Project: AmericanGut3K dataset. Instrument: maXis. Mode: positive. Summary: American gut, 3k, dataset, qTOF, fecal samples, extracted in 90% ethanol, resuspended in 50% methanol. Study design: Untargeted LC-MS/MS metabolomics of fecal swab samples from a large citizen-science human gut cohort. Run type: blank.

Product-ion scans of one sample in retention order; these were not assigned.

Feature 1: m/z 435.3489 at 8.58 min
85.1020 <8>
95.9216 <4>
98.9833 <100>
116.9942 <15>
127.0202 <4>
127.1457 <7>
164.9875 <9>
166.9831 <5>
194.9946 <4>
198.0058 <4>
199.9880 <4>
213.0097 <4>
214.9855 <5>
229.0003 <7>
247.0204 <8>
267.1734 <14>
281.0000 <4>
299.1122 <4>
355.3784 <6>
387.2333 <5>
418.4052 <5>
433.2973 <26>

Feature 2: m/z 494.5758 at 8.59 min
98.9841 <100>
117.0905 <25>
119.0863 <20>
167.1415 <24>
171.0159 <28>
205.0540 <21>
216.9009 <23>
238.1383 <24>
284.8168 <19>
393.3728 <21>
403.2633 <17>
435.3774 <16>
436.3626 <21>
436.4894 <33>
449.0906 <18>
453.9794 <20>
454.3361 <16>
457.7301 <17>
477.3821 <22>
492.1057 <16>
492.5359 <17>

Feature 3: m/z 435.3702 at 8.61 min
79.0649 <5>
85.1030 <4>
98.9841 <100>
116.9936 <7>
117.0893 <4>
153.1183 <4>
173.0169 <3>
175.0739 <4>
194.9989 <4>
196.1256 <4>
197.0134 <6>
200.9884 <4>
210.9926 <4>
213.0038 <4>
214.9772 <4>
229.0094 <5>
230.0070 <6>
235.1347 <5>
267.1864 <5>
343.1990 <3>
377.2686 <4>
433.3094 <15>

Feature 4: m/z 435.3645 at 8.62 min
80.9710 <5>
98.9836 <100>
116.9956 <11>
169.1918 <4>
180.9514 <4>
196.9769 <4>
198.0134 <6>
198.9895 <4>
200.9872 <5>
229.0046 <4>
263.1071 <4>
267.0954 <5>
267.1684 <7>
283.0833 <4>
284.1024 <7>
295.2101 <4>
309.0401 <5>
352.0623 <5>
352.1837 <4>
417.2856 <4>
433.2232 <4>
433.3022 <22>

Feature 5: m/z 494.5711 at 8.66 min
80.8782 <70>
95.0858 <93>
98.9860 <48>
107.0844 <50>
121.0662 <68>
176.1213 <61>
177.1126 <57>
203.1299 <66>
230.9902 <68>
242.2664 <59>
254.1295 <66>
283.1715 <86>
283.2662 <52>
284.8092 <100>
360.8644 <43>
387.2274 <39>
424.2562 <61>
452.4893 <39>
457.3462 <84>
490.3495 <61>
491.2886 <66>
492.5536 <75>

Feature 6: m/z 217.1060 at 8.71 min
198.1817 <10>
199.1183 <13>
217.1050 <100>

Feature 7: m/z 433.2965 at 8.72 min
98.9829 <100>
121.0978 <5>
137.1230 <5>
149.1315 <5>
167.0674 <12>
180.9852 <5>
194.9974 <9>
197.0150 <7>
203.1039 <5>
207.1320 <5>
214.9932 <10>
229.0012 <9>
247.0125 <8>
281.1427 <6>
297.1033 <5>
351.1891 <6>
353.2172 <6>
375.2114 <5>
417.0507 <6>
431.2784 <13>
431.3523 <20>
433.2966 <46>

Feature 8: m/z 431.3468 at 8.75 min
98.9856 <15>
165.0970 <15>
166.0674 <13>
167.0714 <49>
168.0802 <9>
195.0022 <22>
196.9758 <9>
197.0125 <26>
198.9908 <24>
202.1095 <11>
213.0128 <12>
214.9846 <11>
227.8296 <10>
267.0793 <13>
287.1302 <10>
341.8205 <10>
343.9745 <10>
428.3099 <13>
429.2512 <11>
429.2891 <35>
429.3731 <15>
431.3524 <100>

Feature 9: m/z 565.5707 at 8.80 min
87.0432 <16>
155.9832 <10>
157.1201 <9>
191.1861 <11>
265.2540 <13>
266.2611 <10>
279.7191 <11>
280.2643 <12>
281.3033 <28>
282.2810 <100>
283.2701 <25>
309.3306 <14>
310.3116 <46>
311.3106 <20>
312.2744 <11>
328.3371 <12>
548.5477 <15>
562.5541 <18>
562.6018 <10>
563.3448 <17>
563.3755 <22>
565.5684 <38>

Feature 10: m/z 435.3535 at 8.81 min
87.0429 <2>
98.9839 <100>
99.1140 <3>
116.9936 <16>
119.9924 <3>
133.0803 <3>
139.1118 <3>
157.9832 <3>
168.0730 <2>
179.0005 <4>
197.0143 <11>
198.9940 <8>
210.9901 <4>
213.0082 <4>
214.9875 <10>
217.0039 <4>
267.0573 <3>
267.0906 <3>
267.1768 <7>
319.1891 <2>
351.1872 <2>
433.2971 <32>

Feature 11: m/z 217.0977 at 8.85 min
123.0653 <41>
198.1784 <100>

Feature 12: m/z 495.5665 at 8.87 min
87.0432 <8>
98.9836 <19>
178.8982 <7>
181.9641 <6>
267.1047 <6>
267.1342 <7>
270.3141 <15>
271.1609 <8>
282.8212 <6>
315.3133 <7>
316.2269 <7>
317.8090 <7>
349.4033 <10>
377.2315 <7>
435.3697 <11>
453.3041 <7>
476.3106 <6>
493.2266 <14>
493.4794 <9>
493.5396 <8>
493.8123 <6>
495.5673 <100>

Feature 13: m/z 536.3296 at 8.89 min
156.1758 <9>
157.1038 <8>
186.1226 <8>
206.8800 <7>
228.1013 <8>
253.0449 <13>
270.2998 <9>
271.2806 <7>
282.2791 <100>
283.2799 <22>
284.2961 <7>
299.3075 <11>
309.1024 <21>
310.1185 <15>
365.1670 <8>
450.4778 <8>
477.2987 <11>
489.4090 <9>
490.4983 <8>
533.5596 <8>
534.5228 <14>
534.5655 <13>

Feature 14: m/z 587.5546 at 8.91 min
117.0939 <29>
145.1012 <17>
161.1161 <13>
185.9539 <22>
189.1298 <19>
220.9921 <30>
248.8596 <19>
248.9219 <15>
284.2751 <17>
311.3142 <20>
314.9586 <16>
330.2449 <13>
333.0075 <15>
384.2424 <13>
393.9736 <15>
411.9689 <16>
485.2123 <14>
558.0150 <34>
584.4683 <15>
585.4343 <32>
585.8362 <16>
586.0479 <100>

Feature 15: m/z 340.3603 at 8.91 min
102.0935 <9>
116.1120 <6>
121.1024 <4>
140.9575 <5>
143.1611 <7>
155.0481 <8>
163.1528 <5>
181.1613 <5>
191.1720 <8>
237.1392 <6>
260.2147 <6>
269.1925 <4>
281.2640 <7>
321.3096 <7>
321.8294 <4>
331.8060 <8>
338.3448 <19>
340.3570 <100>

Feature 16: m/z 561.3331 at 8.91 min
115.0779 <4>
131.0322 <4>
131.0727 <5>
145.0863 <7>
190.1448 <5>
208.9132 <4>
234.1857 <6>
281.2966 <17>
282.2780 <99>
283.2908 <6>
309.3246 <16>
310.3089 <100>
311.2957 <8>
327.3214 <7>
516.2299 <4>
516.3140 <6>
528.5569 <7>
558.4247 <11>
559.3812 <53>
559.4607 <4>
559.5222 <8>
561.3325 <38>

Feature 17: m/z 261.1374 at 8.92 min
133.0643 <100>
175.0643 <67>
246.0484 <83>

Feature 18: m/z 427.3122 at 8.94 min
122.0738 <74>
153.0602 <88>
158.0724 <50>
165.0903 <100>
165.1241 <68>
169.1022 <50>
179.1005 <79>
225.0737 <59>
291.1936 <53>
311.1192 <88>
324.3322 <91>
355.1755 <88>
369.7302 <65>
425.3544 <65>
425.4967 <59>

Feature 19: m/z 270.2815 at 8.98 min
99.1190 <13>
109.1014 <16>
116.0778 <10>
155.1346 <5>
224.1162 <12>
230.2514 <8>
270.2776 <100>

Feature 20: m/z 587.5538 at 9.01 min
123.1176 <1>
165.0250 <1>
175.0720 <2>
189.1267 <2>
204.1533 <2>
225.2454 <2>
247.1535 <2>
263.1258 <2>
308.3116 <2>
419.1176 <2>
475.1839 <4>
478.9663 <3>
558.0189 <7>
563.5422 <2>
573.0735 <2>
583.9603 <1>
584.4270 <6>
585.2729 <2>
585.3981 <2>
585.5008 <1>
586.0482 <13>
587.5496 <100>

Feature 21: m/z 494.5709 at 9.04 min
98.9851 <12>
157.1209 <4>
162.9072 <5>
184.1387 <5>
186.0427 <4>
187.0374 <7>
215.1226 <3>
223.1087 <6>
242.2984 <6>
267.1760 <3>
283.1301 <2>
283.1725 <4>
453.3306 <16>
479.3913 <4>
491.3291 <7>
492.5563 <8>
494.5647 <100>

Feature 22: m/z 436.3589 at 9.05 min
85.0995 <3>
98.9840 <100>
99.9892 <3>
116.9928 <16>
121.1040 <5>
153.0522 <2>
195.0026 <3>
219.1032 <4>
266.8690 <3>
289.0092 <3>
292.1906 <3>
319.1896 <3>
357.2214 <3>
421.3443 <3>
429.3177 <4>

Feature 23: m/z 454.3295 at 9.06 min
98.9869 <10>
109.1023 <10>
141.1625 <8>
187.0377 <100>
187.1156 <6>
188.0412 <24>
246.2085 <9>
267.1696 <8>
284.8047 <13>
286.3251 <13>
294.1901 <6>
307.8480 <6>
323.3498 <12>
345.1544 <6>
361.3117 <8>
367.7313 <11>
412.9860 <6>
437.3359 <8>
439.2730 <7>
452.4796 <19>
452.5181 <13>
454.3344 <67>

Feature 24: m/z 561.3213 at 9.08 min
88.0387 <3>
123.1168 <4>
129.0732 <3>
191.9076 <3>
281.2930 <16>
282.2794 <100>
283.2972 <3>
291.2114 <4>
299.2339 <3>
299.3083 <9>
309.3263 <21>
310.3114 <87>
310.3680 <3>
311.3119 <5>
327.3389 <10>
414.4265 <3>
513.3732 <5>
547.5438 <2>
559.0060 <3>
559.1241 <3>
559.3735 <26>
559.4446 <2>

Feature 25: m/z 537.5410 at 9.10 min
87.0452 <7>
122.1056 <8>
133.0860 <8>
137.1307 <9>
162.0600 <10>
225.0610 <7>
233.1740 <12>
265.2512 <8>
281.2975 <12>
282.2786 <100>
283.2828 <29>
298.2767 <13>
299.3087 <32>
300.3067 <14>
305.2071 <8>
349.0731 <8>
371.1113 <8>
476.3432 <8>
523.3955 <10>
534.5598 <48>
535.3158 <13>
535.5565 <19>

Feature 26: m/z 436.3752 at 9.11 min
80.9500 <3>
85.0976 <4>
95.0870 <3>
98.9838 <100>
99.9868 <2>
116.9935 <13>
157.1211 <3>
163.1140 <3>
177.1646 <3>
217.1882 <3>
233.1811 <3>
259.2022 <3>
299.0312 <3>
346.7830 <3>
357.1532 <3>
377.2319 <2>
395.2052 <3>
419.3282 <2>
421.3127 <3>
433.2820 <2>

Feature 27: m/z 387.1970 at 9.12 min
80.9466 <6>
140.0685 <5>
157.0240 <8>
161.0885 <9>
223.0614 <13>
226.0318 <10>
236.0591 <7>
275.0369 <5>
338.3496 <6>
339.2847 <6>
339.3483 <19>
341.1902 <8>
371.2527 <8>
384.7190 <4>
385.2632 <46>
387.2002 <100>

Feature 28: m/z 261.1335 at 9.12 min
90.9780 <10>
98.9603 <9>
121.0992 <9>
192.9996 <7>
203.0282 <5>
216.1108 <10>
219.0926 <7>
231.0235 <5>
250.8869 <7>
261.1311 <100>

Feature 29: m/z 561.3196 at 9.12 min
117.0908 <3>
124.0880 <7>
137.1405 <3>
175.1369 <4>
222.0352 <4>
233.9996 <3>
262.8306 <3>
281.2944 <19>
282.2798 <96>
283.2839 <6>
299.3067 <11>
310.3104 <100>
311.2879 <4>
327.3404 <10>
412.4231 <5>
473.2733 <5>
515.3093 <10>
536.4000 <4>
558.5421 <4>
558.6088 <6>
559.3837 <35>
559.5161 <4>

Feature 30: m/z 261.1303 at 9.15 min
164.0833 <6>
199.1646 <4>
205.0702 <7>
226.1325 <10>
231.0247 <5>
261.1299 <100>

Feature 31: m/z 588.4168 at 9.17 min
83.0828 <24>
99.0818 <21>
115.0769 <24>
124.0433 <31>
147.1153 <22>
149.0960 <21>
152.0686 <21>
181.1216 <27>
191.9561 <22>
209.1326 <27>
214.0650 <20>
250.9675 <22>
274.9307 <23>
286.7981 <20>
302.7075 <20>
391.9785 <22>
558.0177 <56>
572.5256 <22>
583.8964 <26>
585.5762 <27>
585.8486 <21>
586.0518 <100>

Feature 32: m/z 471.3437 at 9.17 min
85.1010 <73>
87.0432 <100>
89.0568 <79>
135.0296 <61>
171.0148 <70>
245.1196 <100>
265.1403 <58>
282.9805 <52>
283.1729 <85>
304.9800 <64>
391.7336 <82>
425.3211 <55>
453.3066 <48>
453.4016 <61>
468.2164 <48>
468.2494 <67>
468.5496 <70>

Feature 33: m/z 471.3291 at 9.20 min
171.0097 <7>
174.1352 <7>
283.1761 <7>
301.1912 <7>
325.1328 <7>
363.1784 <9>
468.5416 <8>
469.3278 <5>
471.3325 <100>

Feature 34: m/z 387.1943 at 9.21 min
123.1192 <10>
190.9076 <8>
225.0463 <7>
253.0814 <5>
299.0928 <6>
327.2116 <6>
341.1980 <18>
342.1899 <6>
385.2505 <25>
385.2955 <12>
387.1981 <100>

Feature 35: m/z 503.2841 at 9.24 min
83.0511 <5>
95.0867 <6>
190.9065 <6>
245.1521 <7>
249.2117 <7>
253.1455 <7>
293.8406 <5>
322.3101 <6>
329.1998 <6>
340.8924 <6>
367.0100 <5>
413.2233 <5>
432.3531 <6>
433.3870 <6>
457.2624 <7>
461.3875 <8>
478.4062 <5>
500.4362 <6>
500.4869 <19>
501.3405 <11>
501.4824 <9>
503.2805 <100>

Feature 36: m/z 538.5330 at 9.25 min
198.9032 <12>
228.0508 <12>
233.7800 <9>
236.9387 <9>
254.2504 <10>
281.2986 <12>
282.2798 <100>
283.0349 <9>
283.2899 <25>
285.2977 <8>
299.3040 <16>
311.3108 <9>
319.0250 <9>
344.3593 <7>
355.0726 <14>
403.2339 <8>
431.3643 <9>
519.5277 <7>
535.5594 <15>
536.4168 <9>
536.5775 <54>
538.5343 <38>

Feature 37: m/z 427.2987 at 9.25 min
90.9774 <5>
109.0968 <6>
124.0562 <5>
135.1160 <7>
147.0811 <6>
159.0790 <12>
161.0606 <15>
165.0505 <5>
165.0937 <6>
167.0695 <29>
173.0957 <9>
175.0762 <9>
178.0663 <9>
189.0936 <11>
190.1679 <9>
207.1037 <12>
221.1103 <6>
223.1658 <6>
238.8070 <9>
369.8428 <7>
380.3047 <7>
427.3021 <100>

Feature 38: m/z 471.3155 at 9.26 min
82.9457 <100>
103.0399 <43>
115.0791 <31>
162.9051 <26>
185.1490 <38>
190.9105 <47>
206.0769 <44>
240.1503 <37>
257.1860 <24>
280.1801 <29>
305.8351 <46>
342.8226 <31>
384.3650 <31>
389.3252 <40>
461.7774 <35>
468.3410 <34>
468.3955 <40>
468.4513 <53>
468.9761 <47>
469.1922 <41>
469.3477 <62>
469.4471 <37>

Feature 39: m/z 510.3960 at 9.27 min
81.0691 <3>
129.1287 <4>
149.8693 <4>
157.1293 <5>
186.9298 <4>
221.1311 <5>
228.2283 <6>
267.0703 <3>
268.8333 <4>
284.7594 <3>
353.2805 <3>
381.3388 <6>
424.3297 <4>
436.4038 <4>
449.2768 <4>
507.3229 <5>
507.5648 <5>
508.2997 <5>
508.3390 <9>
508.3888 <4>
508.5465 <100>
510.4026 <11>

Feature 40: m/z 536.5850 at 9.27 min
178.1111 <8>
223.2392 <8>
251.0509 <7>
254.2468 <8>
256.2776 <7>
265.2587 <9>
281.3029 <15>
282.2780 <100>
283.2787 <22>
290.0687 <9>
298.2672 <9>
299.3188 <11>
311.3043 <8>
417.2260 <7>
419.2360 <7>
431.3545 <12>
489.8026 <9>
522.5322 <8>
533.3412 <15>
533.5529 <13>
534.5627 <40>
536.5844 <74>

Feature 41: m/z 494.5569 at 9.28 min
87.0427 <63>
97.1017 <18>
98.9843 <39>
157.1252 <21>
187.0343 <100>
200.2023 <19>
207.1157 <14>
221.1157 <14>
227.2049 <14>
241.2712 <13>
267.1710 <16>
270.3068 <18>
273.0537 <17>
283.2621 <14>
341.8289 <19>
377.2290 <18>
435.3573 <26>
437.2229 <19>
453.3343 <47>
454.3110 <27>
457.9518 <19>
491.4366 <18>

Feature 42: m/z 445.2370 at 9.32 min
117.0674 <7>
124.1237 <6>
145.0921 <13>
149.1417 <10>
177.1129 <8>
189.1689 <6>
205.0902 <10>
227.0474 <9>
246.0734 <9>
345.3512 <6>
394.4411 <6>
399.2319 <12>
443.3028 <34>
443.3360 <58>
445.2390 <100>

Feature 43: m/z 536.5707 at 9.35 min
81.0223 <7>
137.1347 <8>
191.1786 <8>
270.3336 <10>
281.2896 <9>
282.2787 <100>
282.3151 <10>
283.2823 <26>
284.2949 <31>
299.3192 <25>
355.0893 <8>
357.0815 <8>
362.2516 <8>
371.0995 <11>
381.7915 <12>
407.2140 <8>
451.4859 <8>
464.3628 <9>
521.0196 <8>
524.0742 <12>
533.3729 <8>
534.5623 <37>

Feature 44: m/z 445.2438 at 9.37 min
115.0733 <3>
118.0865 <4>
167.0683 <5>
268.8435 <6>
287.1585 <5>
341.2013 <6>
359.0241 <9>
375.2728 <4>
399.2341 <13>
413.1349 <5>
443.1393 <6>
443.2411 <10>
443.3394 <61>
445.2402 <100>

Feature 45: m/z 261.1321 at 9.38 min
90.9694 <5>
138.0957 <5>
219.1202 <5>
230.0958 <4>
230.8747 <7>
231.0307 <12>
232.1219 <7>
259.2902 <5>
261.1312 <100>

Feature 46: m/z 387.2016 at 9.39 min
84.0741 <6>
107.0874 <6>
169.0844 <6>
184.0626 <4>
283.1215 <8>
283.1659 <9>
297.2941 <9>
300.1510 <5>
340.3439 <5>
341.1549 <4>
341.1898 <13>
359.2006 <7>
385.1726 <9>
385.2329 <13>
385.2730 <13>
385.3449 <5>
387.2012 <100>

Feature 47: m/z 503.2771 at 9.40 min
90.0914 <5>
99.1180 <4>
122.9664 <4>
170.1151 <5>
176.1452 <6>
256.1935 <3>
320.1529 <4>
385.2481 <3>
389.3044 <3>
427.2394 <5>
444.4536 <3>
457.2239 <3>
457.2774 <9>
459.2811 <3>
469.3900 <4>
484.3455 <3>
500.2526 <4>
501.3021 <9>
501.3351 <12>
501.4888 <7>
501.5323 <5>
503.2839 <100>

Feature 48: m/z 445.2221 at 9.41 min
97.0671 <15>
133.0857 <11>
146.0929 <12>
147.0669 <12>
175.1310 <12>
249.2170 <7>
269.2132 <7>
332.9609 <11>
341.2003 <9>
359.0320 <22>
399.2318 <15>
401.1498 <15>
419.0252 <8>
437.3866 <12>
442.4547 <7>
443.2635 <7>
443.3000 <42>
443.3309 <100>

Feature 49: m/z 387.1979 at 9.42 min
133.0827 <5>
160.0364 <5>
225.0455 <6>
283.1521 <5>
290.0170 <5>
339.3455 <9>
341.1830 <8>
369.2639 <7>
371.2355 <7>
385.2589 <22>
385.2940 <14>
387.1960 <100>

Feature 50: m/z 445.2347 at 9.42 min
160.1153 <24>
198.8190 <27>
273.1462 <16>
276.9733 <16>
296.0981 <19>
316.0847 <23>
336.0409 <18>
341.1237 <24>
341.1857 <21>
364.0847 <14>
399.1792 <28>
399.2434 <19>
425.3141 <15>
438.9761 <14>
442.3549 <17>
443.1918 <13>
443.2508 <25>
443.3037 <59>
443.3354 <100>

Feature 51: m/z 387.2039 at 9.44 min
125.1344 <6>
187.1392 <4>
190.9001 <4>
225.1317 <8>
243.1346 <6>
329.1767 <5>
341.2006 <21>
371.2231 <8>
377.1972 <5>
385.2541 <29>
385.2886 <5>
387.2009 <100>

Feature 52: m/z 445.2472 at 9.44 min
118.0870 <7>
275.8749 <9>
291.1855 <8>
335.2678 <6>
341.1845 <4>
399.2329 <12>
400.2360 <5>
426.9280 <11>
429.9962 <7>
433.8453 <8>
443.2282 <13>
443.2930 <32>
443.3344 <54>
445.2446 <100>

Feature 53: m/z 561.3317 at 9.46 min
117.0869 <11>
124.0909 <6>
132.0720 <6>
171.1310 <6>
227.0880 <6>
238.1655 <7>
264.2765 <8>
265.2695 <6>
281.2975 <13>
282.2465 <6>
282.2776 <26>
296.2903 <7>
310.2822 <7>
310.3121 <24>
431.5279 <6>
457.2362 <6>
459.3059 <6>
558.3661 <9>
559.3813 <70>
559.5122 <11>
559.6113 <7>
561.3263 <100>

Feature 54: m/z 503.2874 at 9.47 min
115.0754 <8>
196.0824 <8>
219.1408 <9>
256.3020 <10>
277.8033 <9>
324.3158 <5>
324.3680 <7>
357.1972 <8>
359.2238 <8>
386.3196 <6>
411.2906 <6>
415.2402 <7>
457.2715 <9>
458.2832 <6>
487.2780 <9>
500.4832 <20>
501.2972 <6>
501.3578 <8>
501.4837 <9>
503.2831 <100>

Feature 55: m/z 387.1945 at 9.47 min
89.0579 <7>
94.0980 <5>
122.1014 <5>
125.0952 <9>
206.2008 <10>
297.0756 <5>
299.0638 <7>
340.3546 <9>
341.1912 <13>
351.1282 <8>
385.2600 <30>
385.3180 <14>
387.1982 <100>

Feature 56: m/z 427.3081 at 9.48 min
80.9461 <4>
99.0830 <4>
117.0993 <8>
123.1192 <4>
165.0878 <11>
173.0994 <4>
207.1761 <5>
211.2381 <4>
219.1376 <7>
233.1580 <5>
357.1883 <5>
383.7015 <4>
385.1792 <4>
401.9687 <5>
423.8126 <3>
425.2928 <8>
425.3251 <5>
427.3050 <100>

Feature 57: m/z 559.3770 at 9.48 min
87.0440 <13>
95.0869 <7>
101.0952 <8>
124.0852 <8>
156.0987 <9>
183.0332 <7>
184.8918 <8>
190.9031 <7>
195.1524 <9>
241.1004 <7>
261.1718 <7>
272.2554 <8>
283.2553 <7>
394.7048 <8>
470.3245 <8>
497.3013 <9>
510.1620 <10>
510.7158 <8>
556.4036 <13>
557.3875 <15>
557.4357 <8>
559.3777 <100>

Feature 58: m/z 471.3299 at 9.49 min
77.0037 <8>
87.0431 <6>
115.0709 <7>
123.0776 <8>
233.0339 <5>
251.0527 <7>
413.2745 <5>
422.8479 <5>
424.3448 <8>
440.8386 <8>
444.5437 <5>
451.2809 <6>
451.3620 <7>
468.3481 <4>
469.2693 <4>
469.3511 <14>
471.3299 <100>

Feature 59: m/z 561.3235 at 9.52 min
90.9763 <5>
205.1168 <4>
282.2786 <12>
283.2596 <5>
288.1831 <4>
299.3132 <13>
309.3295 <7>
310.3075 <24>
324.3123 <4>
357.0817 <5>
386.9043 <4>
515.3047 <3>
516.3198 <4>
529.1193 <5>
530.8418 <3>
536.5991 <4>
557.3755 <4>
558.5546 <4>
559.2682 <3>
559.3789 <100>
559.5114 <20>
561.3267 <46>

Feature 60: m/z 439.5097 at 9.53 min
88.0478 <16>
133.0877 <25>
135.0536 <21>
177.1164 <16>
183.0455 <20>
203.1307 <45>
203.2013 <30>
242.2857 <17>
244.2301 <13>
245.1324 <13>
263.1662 <21>
311.9847 <26>
379.2237 <18>
379.2469 <20>
393.3185 <13>
421.3581 <20>
435.1990 <15>
437.0714 <14>
437.2373 <63>
437.2900 <42>
439.5081 <100>

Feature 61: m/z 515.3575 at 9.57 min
81.0299 <10>
109.0658 <10>
133.0841 <10>
180.9194 <8>
208.9104 <7>
286.0470 <8>
323.1519 <9>
375.3331 <8>
381.2762 <8>
390.7518 <8>
391.7567 <9>
469.2494 <9>
479.4109 <10>
486.3531 <6>
495.3810 <6>
512.3819 <13>
512.5191 <11>
513.2847 <10>
513.3126 <10>
513.3983 <8>
513.5244 <12>
515.3544 <100>

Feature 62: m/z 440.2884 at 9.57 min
80.9533 <7>
87.0427 <17>
121.0898 <8>
133.0861 <7>
157.1000 <6>
181.9491 <4>
192.9042 <7>
195.1701 <12>
203.1235 <6>
205.1284 <6>
272.9811 <5>
284.1783 <5>
355.2475 <6>
379.2318 <8>
411.2772 <7>
422.3617 <9>
438.2424 <5>
438.5021 <100>
440.2901 <12>

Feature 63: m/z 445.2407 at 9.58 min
80.9495 <5>
90.9764 <4>
91.0553 <4>
107.9704 <8>
190.9040 <4>
227.0448 <4>
236.1570 <5>
295.2972 <6>
315.0156 <7>
315.1950 <3>
359.0278 <3>
375.2060 <4>
380.9857 <3>
399.2371 <18>
400.2411 <8>
403.9120 <3>
431.3349 <5>
435.6720 <4>
438.7372 <7>
443.2948 <43>
443.3350 <43>
445.2417 <100>
